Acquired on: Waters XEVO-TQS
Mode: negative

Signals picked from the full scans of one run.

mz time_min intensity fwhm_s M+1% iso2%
385.136 7.00 2.4e6 11 - -
218.051 7.00 2.4e6 16 - -
309.341 7.00 2.4e6 13 - -
176.117 7.00 2.3e6 13 - -
217.731 7.00 1.9e6 24 - -
230.407 7.00 1.8e6 13 - -
390.641 7.00 1.8e6 26 - -
265.361 7.00 1.7e6 18 - -
218.179 7.00 1.7e6 24 - -
264.721 7.00 1.6e6 29 - -
196.924 7.00 1.6e6 34 - -
170.740 7.00 1.5e6 11 - -
215.298 7.00 1.3e6 32 - -
194.812 7.00 1.2e6 21 - -
175.285 7.05 1.1e7 16 - -
193.083 7.05 1.0e7 16 - -
174.389 7.05 9.5e6 13 - -
192.827 7.05 9.3e6 13 - -
130.918 7.05 9.2e6 16 - -
252.365 7.05 9.0e6 13 - -
231.111 7.05 8.9e6 16 - -
131.238 7.05 8.0e6 16 - -
131.110 7.05 8.0e6 13 - -
230.919 7.05 7.7e6 13 - -
192.955 7.05 7.7e6 16 - -
71.311 7.05 7.6e6 16 - -
130.854 7.05 7.5e6 13 - -
231.047 7.05 6.5e6 13 - -
253.774 7.05 6.2e6 13 - -
130.598 7.05 6.2e6 13 - -
193.147 7.05 6.2e6 13 - -
175.349 7.05 6.1e6 16 - -
254.030 7.05 6.0e6 13 - -
230.855 7.05 5.9e6 13 - -
192.763 7.05 5.9e6 16 - -
231.239 7.05 5.8e6 16 - -
130.726 7.05 5.6e6 13 - -
115.744 7.05 5.6e6 13 - -
253.966 7.05 5.4e6 21 - -
131.174 7.05 5.4e6 16 - -
130.662 7.05 5.2e6 13 - -
193.275 7.05 5.1e6 13 - -
384.495 7.05 5.1e6 13 - -
271.187 7.05 5.0e6 16 - -
193.211 7.05 5.0e6 13 - -
130.790 7.05 5.0e6 16 - -
131.046 7.05 5.0e6 13 - -
270.995 7.05 5.0e6 26 - -
94.936 7.05 4.8e6 26 - -
270.931 7.05 4.8e6 16 - -
94.872 7.05 4.7e6 18 - -
94.744 7.05 4.7e6 18 - -
384.880 7.05 4.6e6 13 - -
95.192 7.05 4.6e6 16 - -
384.944 7.05 4.4e6 13 - -
384.816 7.05 4.4e6 13 - -
253.518 7.05 4.3e6 13 - -
130.534 7.05 4.3e6 8 - -
254.222 7.05 4.3e6 11 - -
254.094 7.05 4.2e6 8 - -
308.765 7.05 4.2e6 16 - -
253.838 7.05 4.0e6 13 - -
94.680 7.05 4.0e6 21 - -
308.637 7.05 4.0e6 13 - -
269.010 7.05 3.7e6 24 - -
254.286 7.05 3.7e6 13 - -
385.200 7.05 3.7e6 13 - -
253.646 7.05 3.7e6 13 - -
268.946 7.05 3.7e6 21 - -
253.582 7.05 3.6e6 13 - -
95.256 7.05 3.6e6 16 - -
270.611 7.05 3.6e6 13 - -
192.507 7.05 3.5e6 16 - -
309.149 7.05 3.4e6 13 - -
269.074 7.05 3.4e6 13 - -
271.059 7.05 3.4e6 13 - -
270.803 7.05 3.4e6 16 - -
94.552 7.05 3.4e6 21 - -
290.584 7.05 3.3e6 8 - -
71.375 7.05 3.3e6 13 - -
290.520 7.05 3.2e6 11 - -
210.817 7.05 3.1e6 34 - -
271.123 7.05 3.1e6 18 - -
94.616 7.05 3.1e6 16 - -
76.817 7.05 3.0e6 16 - -
308.957 7.05 2.9e6 16 - -
230.471 7.05 2.9e6 13 - -
290.648 7.05 2.8e6 11 - -
254.158 7.05 2.8e6 16 - -
270.674 7.05 2.7e6 18 - -
176.053 7.05 2.7e6 16 - -
309.021 7.05 2.6e6 16 - -
308.573 7.05 2.5e6 11 - -
308.445 7.05 2.5e6 13 - -
390.769 7.05 2.3e6 18 - -
176.181 7.05 2.2e6 16 - -
390.513 7.05 2.0e6 29 - -
76.689 7.05 1.9e6 29 - -
265.297 7.05 1.8e6 42 - -
385.264 7.05 1.7e6 13 - -
292.825 7.05 1.7e6 13 - -
176.822 7.05 1.6e6 13 - -
264.913 7.05 1.6e6 42 - -
308.381 7.05 1.5e6 13 - -
328.546 7.05 1.1e6 11 - -
254.798 7.09 7.7e6 13 - -
255.118 7.09 7.2e6 13 - -
254.926 7.09 6.9e6 13 - -
255.182 7.09 5.6e6 16 - -
254.606 7.09 4.3e6 13 - -
232.711 7.09 2.2e6 11 - -
265.041 7.09 2.1e6 16 - -
214.274 7.09 1.4e6 18 - -
254.734 7.13 9.3e6 11 - -
254.990 7.13 8.3e6 16 - -
255.054 7.13 7.2e6 11 - -
254.862 7.13 7.1e6 11 - -
254.670 7.13 6.7e6 13 - -
255.246 7.13 5.8e6 13 - -
272.851 7.13 3.9e6 37 - -
254.478 7.13 3.7e6 16 - -
272.467 7.13 2.6e6 18 - -
118.433 7.13 2.0e6 11 - -
118.113 7.18 1.1e7 18 - -
98.586 7.18 8.1e6 18 - -
117.537 7.18 6.5e6 18 - -
272.595 7.18 3.7e6 29 - -
119.009 7.18 3.6e6 18 - -
118.625 7.18 2.3e6 16 - -
74.000 7.18 2.1e6 16 - -
119.329 7.18 1.9e6 18 - -
256.142 7.18 1.8e6 18 - -
278.741 7.18 1.3e6 13 - -
117.857 7.22 1.0e7 18 - -
216.899 7.22 3.5e6 26 - -
257.487 7.22 3.4e6 13 - -
216.771 7.22 3.1e6 32 - -
278.805 7.22 2.1e6 13 - -
216.514 7.22 1.5e6 18 - -
118.945 7.27 3.0e6 18 - -
201.726 7.27 2.8e6 13 - -
257.615 7.27 2.7e6 11 - -
74.128 7.27 2.6e6 11 - -
216.578 7.27 2.6e6 42 - -
257.743 7.27 2.6e6 13 - -
74.064 7.27 2.0e6 16 - -
257.551 7.27 2.0e6 13 - -
73.936 7.27 2.0e6 13 - -
279.061 7.27 1.4e6 18 - -
294.937 7.27 1.2e6 26 - -
201.854 7.27 1.1e6 16 - -
117.729 7.31 1.2e7 18 - -
117.793 7.31 1.2e7 18 - -
98.522 7.31 1.2e7 18 - -
99.226 7.31 1.1e7 18 - -
118.241 7.31 1.1e7 18 - -
72.464 7.31 1.1e7 18 - -
256.462 7.31 1.1e7 16 - -
117.665 7.31 1.0e7 18 - -
118.305 7.31 9.3e6 18 - -
257.359 7.31 9.1e6 18 - -
99.290 7.31 8.7e6 18 - -
117.601 7.31 8.5e6 18 - -
256.398 7.31 5.4e6 16 - -
118.369 7.31 4.9e6 18 - -
99.354 7.31 4.9e6 18 - -
272.787 7.31 4.5e6 24 - -
119.137 7.31 4.2e6 16 - -
273.043 7.31 4.1e6 18 - -
272.531 7.31 3.9e6 8 - -
119.073 7.31 3.9e6 21 - -
272.915 7.31 3.9e6 18 - -
272.659 7.31 3.9e6 21 - -
257.423 7.31 3.8e6 13 - -
272.723 7.31 3.7e6 29 - -
273.107 7.31 3.5e6 21 - -
273.171 7.31 3.4e6 21 - -
390.897 7.31 3.4e6 26 - -
119.201 7.31 3.4e6 21 - -
73.872 7.31 3.3e6 13 - -
273.235 7.31 3.3e6 18 - -
118.689 7.31 3.2e6 18 - -
256.334 7.31 3.1e6 16 - -
74.192 7.31 3.1e6 16 - -
73.808 7.31 2.8e6 13 - -
74.256 7.31 2.8e6 16 - -
390.769 7.31 2.8e6 8 - -
273.299 7.31 2.6e6 37 - -
118.881 7.31 2.5e6 18 - -
118.561 7.31 2.5e6 13 - -
272.403 7.31 2.5e6 18 - -
118.753 7.31 2.5e6 21 - -
391.089 7.31 2.3e6 26 - -
258.127 7.31 2.1e6 13 - -
118.817 7.31 1.9e6 21 - -
390.385 7.31 1.9e6 11 - -
258.191 7.31 1.7e6 13 - -
258.063 7.31 1.6e6 13 - -
211.201 7.31 1.4e6 18 - -
123.555 7.31 1.1e6 16 - -
